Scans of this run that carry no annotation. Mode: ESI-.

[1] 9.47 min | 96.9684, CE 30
| ProductMz | abundance |
| :-: | :-: |
| 78.958 | 999 |
| 96.968 | 160 |

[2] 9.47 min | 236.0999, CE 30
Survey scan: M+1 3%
| ProductMz | abundance |
| :-: | :-: |
| 61.987 | 999 |

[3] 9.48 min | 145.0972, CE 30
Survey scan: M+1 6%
| ProductMz | abundance |
| :-: | :-: |
| 97.076 | 10 |
| 145.097 | 999 |

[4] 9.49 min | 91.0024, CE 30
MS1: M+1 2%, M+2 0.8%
| ProductMz | abundance |
| :-: | :-: |
| 66.197 | 999 |
| 67.328 | 919 |
| 82.766 | 946 |
| 87.372 | 928 |

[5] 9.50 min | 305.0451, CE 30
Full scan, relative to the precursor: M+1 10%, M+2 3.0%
| ProductMz | abundance |
| :-: | :-: |
| 74.023 | 130 |
| 125.035 | 153 |
| 155.081 | 204 |
| 160.007 | 519 |
| 165.066 | 341 |
| 173.104 | 120 |
| 181.061 | 118 |
| 183.077 | 105 |
| 209.057 | 234 |
| 225.052 | 640 |
| 253.047 | 999 |
| 259.040 | 164 |
| 271.058 | 183 |
| 305.045 | 511 |

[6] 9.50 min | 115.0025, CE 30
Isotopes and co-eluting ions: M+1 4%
| ProductMz | abundance |
| :-: | :-: |
| 59.699 | 42 |
| 71.013 | 999 |
| 115.002 | 124 |

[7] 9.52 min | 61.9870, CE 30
| ProductMz | abundance |
| :-: | :-: |
| 61.987 | 999 |

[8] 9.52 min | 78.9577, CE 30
| ProductMz | abundance |
| :-: | :-: |
| 78.958 | 999 |

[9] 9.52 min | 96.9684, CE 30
| ProductMz | abundance |
| :-: | :-: |
| 78.958 | 999 |
| 96.968 | 163 |

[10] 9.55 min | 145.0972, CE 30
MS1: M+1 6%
| ProductMz | abundance |
| :-: | :-: |
| 52.478 | 39 |
| 59.587 | 37 |
| 66.644 | 49 |
| 127.051 | 45 |
| 145.097 | 999 |

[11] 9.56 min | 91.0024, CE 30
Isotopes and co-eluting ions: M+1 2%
| ProductMz | abundance |
| :-: | :-: |
| 61.502 | 999 |

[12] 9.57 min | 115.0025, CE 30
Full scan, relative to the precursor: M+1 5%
| ProductMz | abundance |
| :-: | :-: |
| 71.013 | 999 |
| 115.003 | 62 |

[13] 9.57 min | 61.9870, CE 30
| ProductMz | abundance |
| :-: | :-: |
| 61.987 | 999 |

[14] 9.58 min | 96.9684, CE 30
| ProductMz | abundance |
| :-: | :-: |
| 78.958 | 999 |
| 96.968 | 164 |

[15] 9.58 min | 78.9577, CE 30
| ProductMz | abundance |
| :-: | :-: |
| 78.958 | 999 |

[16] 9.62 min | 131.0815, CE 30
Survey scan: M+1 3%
| ProductMz | abundance |
| :-: | :-: |
| 91.330 | 48 |
| 131.082 | 999 |

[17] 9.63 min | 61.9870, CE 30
| ProductMz | abundance |
| :-: | :-: |
| 61.987 | 999 |

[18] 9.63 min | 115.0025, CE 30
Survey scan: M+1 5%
| ProductMz | abundance |
| :-: | :-: |
| 67.296 | 56 |
| 71.013 | 999 |
| 74.105 | 51 |
| 76.208 | 56 |
| 82.852 | 56 |
| 92.317 | 53 |
| 100.526 | 66 |
| 102.167 | 59 |
| 111.221 | 61 |
| 115.002 | 88 |

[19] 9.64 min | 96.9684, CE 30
| ProductMz | abundance |
| :-: | :-: |
| 78.958 | 999 |
| 96.968 | 158 |

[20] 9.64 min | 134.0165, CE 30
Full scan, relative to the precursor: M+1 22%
| ProductMz | abundance |
| :-: | :-: |
| 71.013 | 82 |
| 72.016 | 525 |
| 116.006 | 999 |
| 134.017 | 157 |

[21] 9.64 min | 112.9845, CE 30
| ProductMz | abundance |
| :-: | :-: |
| 51.271 | 547 |
| 59.502 | 561 |
| 69.332 | 668 |
| 85.028 | 999 |
| 105.714 | 618 |
| 109.019 | 634 |

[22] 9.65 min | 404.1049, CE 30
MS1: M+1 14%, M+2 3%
| ProductMz | abundance |
| :-: | :-: |
| 61.987 | 999 |

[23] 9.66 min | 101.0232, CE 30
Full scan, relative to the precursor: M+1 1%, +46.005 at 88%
| ProductMz | abundance |
| :-: | :-: |
| 59.013 | 571 |
| 72.061 | 92 |
| 73.028 | 999 |
| 101.023 | 540 |

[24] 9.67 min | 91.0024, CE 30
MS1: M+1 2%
| ProductMz | abundance |
| :-: | :-: |
| 67.620 | 999 |

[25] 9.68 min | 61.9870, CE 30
| ProductMz | abundance |
| :-: | :-: |
| 61.987 | 999 |

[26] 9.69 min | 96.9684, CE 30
| ProductMz | abundance |
| :-: | :-: |
| 78.958 | 999 |
| 96.968 | 154 |

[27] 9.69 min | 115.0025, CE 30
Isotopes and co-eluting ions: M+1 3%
| ProductMz | abundance |
| :-: | :-: |
| 50.556 | 52 |
| 58.880 | 49 |
| 64.179 | 54 |
| 65.912 | 47 |
| 71.013 | 999 |
| 96.934 | 48 |
| 109.727 | 53 |

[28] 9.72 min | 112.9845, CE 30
| ProductMz | abundance |
| :-: | :-: |
| 72.303 | 191 |
| 79.956 | 999 |
| 85.029 | 235 |

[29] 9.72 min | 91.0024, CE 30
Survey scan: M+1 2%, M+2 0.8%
| ProductMz | abundance |
| :-: | :-: |
| 59.475 | 895 |
| 72.893 | 999 |

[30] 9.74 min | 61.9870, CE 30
| ProductMz | abundance |
| :-: | :-: |
| 61.987 | 999 |

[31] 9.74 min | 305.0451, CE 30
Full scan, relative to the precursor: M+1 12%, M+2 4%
| ProductMz | abundance |
| :-: | :-: |
| 74.024 | 164 |
| 125.034 | 119 |
| 155.082 | 204 |
| 160.007 | 489 |
| 165.066 | 306 |
| 181.061 | 156 |
| 209.056 | 238 |
| 225.051 | 700 |
| 227.067 | 99 |
| 253.047 | 999 |
| 259.039 | 131 |
| 271.058 | 225 |
| 287.034 | 95 |
| 305.045 | 569 |

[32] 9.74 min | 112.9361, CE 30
| ProductMz | abundance |
| :-: | :-: |
| 68.994 | 7 |
| 79.956 | 158 |
| 112.936 | 999 |

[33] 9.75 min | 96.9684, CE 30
| ProductMz | abundance |
| :-: | :-: |
| 78.958 | 999 |
| 96.968 | 150 |

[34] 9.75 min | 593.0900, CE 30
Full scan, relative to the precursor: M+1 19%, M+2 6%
| ProductMz | abundance |
| :-: | :-: |
| 152.995 | 251 |
| 241.012 | 135 |
| 333.059 | 999 |

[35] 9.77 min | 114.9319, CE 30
| ProductMz | abundance |
| :-: | :-: |
| 71.013 | 62 |
| 79.956 | 63 |
| 81.952 | 66 |
| 81.960 | 10 |
| 93.041 | 5 |
| 114.932 | 999 |

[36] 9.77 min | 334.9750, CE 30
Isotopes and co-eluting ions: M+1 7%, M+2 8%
| ProductMz | abundance |
| :-: | :-: |
| 112.936 | 999 |
| 152.995 | 79 |
| 154.999 | 66 |
| 173.104 | 90 |
| 243.016 | 60 |

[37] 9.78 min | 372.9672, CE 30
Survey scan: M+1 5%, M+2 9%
| ProductMz | abundance |
| :-: | :-: |
| 112.936 | 999 |

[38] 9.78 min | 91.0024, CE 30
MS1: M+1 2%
| ProductMz | abundance |
| :-: | :-: |
| 57.122 | 937 |
| 57.882 | 783 |
| 66.959 | 999 |
| 69.192 | 840 |
| 83.043 | 812 |
| 86.514 | 963 |

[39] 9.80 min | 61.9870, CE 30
| ProductMz | abundance |
| :-: | :-: |
| 61.987 | 999 |

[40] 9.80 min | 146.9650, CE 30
| ProductMz | abundance |
| :-: | :-: |
| 57.033 | 43 |
| 61.987 | 999 |
| 85.028 | 294 |
| 87.007 | 355 |

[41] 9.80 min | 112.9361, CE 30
| ProductMz | abundance |
| :-: | :-: |
| 79.956 | 158 |
| 112.936 | 999 |

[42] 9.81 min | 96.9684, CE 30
| ProductMz | abundance |
| :-: | :-: |
| 78.958 | 999 |
| 96.968 | 164 |

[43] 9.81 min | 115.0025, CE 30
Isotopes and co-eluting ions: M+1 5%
| ProductMz | abundance |
| :-: | :-: |
| 57.725 | 54 |
| 71.013 | 999 |
| 115.002 | 72 |

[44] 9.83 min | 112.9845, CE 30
| ProductMz | abundance |
| :-: | :-: |
| 68.995 | 78 |
| 79.956 | 999 |
| 94.920 | 66 |

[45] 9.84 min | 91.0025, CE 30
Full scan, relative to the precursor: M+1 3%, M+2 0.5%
| ProductMz | abundance |
| :-: | :-: |
| 72.728 | 999 |
| 78.222 | 827 |
| 84.605 | 881 |

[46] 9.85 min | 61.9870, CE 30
| ProductMz | abundance |
| :-: | :-: |
| 61.987 | 999 |

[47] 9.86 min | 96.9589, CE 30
| ProductMz | abundance |
| :-: | :-: |
| 79.956 | 59 |
| 96.959 | 999 |

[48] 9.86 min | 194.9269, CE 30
| ProductMz | abundance |
| :-: | :-: |
| 96.959 | 999 |

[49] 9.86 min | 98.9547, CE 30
| ProductMz | abundance |
| :-: | :-: |
| 81.952 | 53 |
| 81.960 | 7 |
| 98.955 | 999 |

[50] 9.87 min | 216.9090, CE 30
| ProductMz | abundance |
| :-: | :-: |
| 96.959 | 999 |
| 216.909 | 45 |

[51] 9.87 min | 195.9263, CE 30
| ProductMz | abundance |
| :-: | :-: |
| 96.959 | 999 |
| 97.958 | 743 |

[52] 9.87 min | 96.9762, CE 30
| ProductMz | abundance |
| :-: | :-: |
| 79.956 | 999 |

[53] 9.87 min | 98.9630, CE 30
| ProductMz | abundance |
| :-: | :-: |
| 81.952 | 319 |
| 98.963 | 999 |

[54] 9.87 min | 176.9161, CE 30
| ProductMz | abundance |
| :-: | :-: |
| 96.959 | 999 |
| 176.916 | 54 |

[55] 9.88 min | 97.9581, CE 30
| ProductMz | abundance |
| :-: | :-: |
| 80.956 | 58 |
| 80.960 | 8 |
| 97.958 | 999 |

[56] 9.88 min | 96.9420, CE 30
| ProductMz | abundance |
| :-: | :-: |
| 79.956 | 999 |

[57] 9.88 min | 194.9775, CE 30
| ProductMz | abundance |
| :-: | :-: |
| 96.959 | 999 |

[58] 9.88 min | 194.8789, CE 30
| ProductMz | abundance |
| :-: | :-: |
| 96.959 | 999 |

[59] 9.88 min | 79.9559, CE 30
| ProductMz | abundance |
| :-: | :-: |
| 79.956 | 999 |

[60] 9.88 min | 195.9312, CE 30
| ProductMz | abundance |
| :-: | :-: |
| 96.959 | 999 |
| 97.958 | 749 |

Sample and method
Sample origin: Arabidopsis thaliana
Mass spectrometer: Thermo Q Exactive HF hybrid Orbitrap
Preparation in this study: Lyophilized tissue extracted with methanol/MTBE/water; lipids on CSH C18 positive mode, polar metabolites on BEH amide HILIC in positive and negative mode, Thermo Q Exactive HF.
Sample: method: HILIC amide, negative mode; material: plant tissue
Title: Arabidopsis Nit1 knockout metabolomics
